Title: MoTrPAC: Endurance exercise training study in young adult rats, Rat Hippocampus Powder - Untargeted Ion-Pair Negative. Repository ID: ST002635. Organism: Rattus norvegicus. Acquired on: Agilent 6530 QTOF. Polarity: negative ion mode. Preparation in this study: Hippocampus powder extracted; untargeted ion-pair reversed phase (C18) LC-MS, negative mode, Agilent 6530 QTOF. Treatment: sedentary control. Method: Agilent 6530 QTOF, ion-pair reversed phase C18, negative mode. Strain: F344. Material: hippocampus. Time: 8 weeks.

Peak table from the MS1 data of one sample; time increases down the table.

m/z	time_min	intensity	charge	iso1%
567.190	2.39	2.7e3	-	-
594.230	2.39	2.6e3	-	-
643.174	2.39	2.6e3	1	38
512.080	2.39	2.4e3	-	-
530.198	2.39	2.3e3	-	-
565.186	2.39	2.2e3	1	36
543.200	2.39	2.2e3	-	-
612.200	2.39	2.1e3	-	-
564.181	2.39	2.0e3	-	-
490.098	2.39	2.0e3	-	-
541.129	2.39	2.0e3	-	-
600.249	2.39	1.9e3	-	-
676.232	2.39	1.8e3	-	-
855.369	2.39	1.7e3	-	-
601.268	2.39	1.6e3	-	-
649.190	2.39	1.5e3	-	-
423.080	2.39	1.4e3	-	-
809.248	2.39	1.3e3	-	-
707.115	2.39	1.3e3	-	-
683.276	2.39	1.2e3	-	-
827.217	2.39	1.2e3	-	-
716.244	2.39	1.2e3	1	71
707.203	2.39	1.2e3	-	-
571.200	2.39	1.2e3	-	-
454.215	2.39	1.1e3	-	-
543.125	2.39	1.1e3	-	-
215.065	2.39	1.0e3	-	-
909.227	2.39	1.0e3	-	-
980.290	2.39	9.7e2	-	-
621.125	2.39	9.1e2	-	-
723.161	2.39	9.0e2	-	-
430.077	2.40	3.5e3	-	-
696.274	2.40	3.3e3	1	32
402.159	2.40	3.1e3	-	-
130.944	2.40	2.9e3	-	-
558.163	2.40	2.7e3	-	-
543.050	2.40	2.2e3	-	-
720.267	2.40	2.1e3	-	-
459.127	2.40	2.1e3	-	-
117.929	2.40	1.5e3	-	-
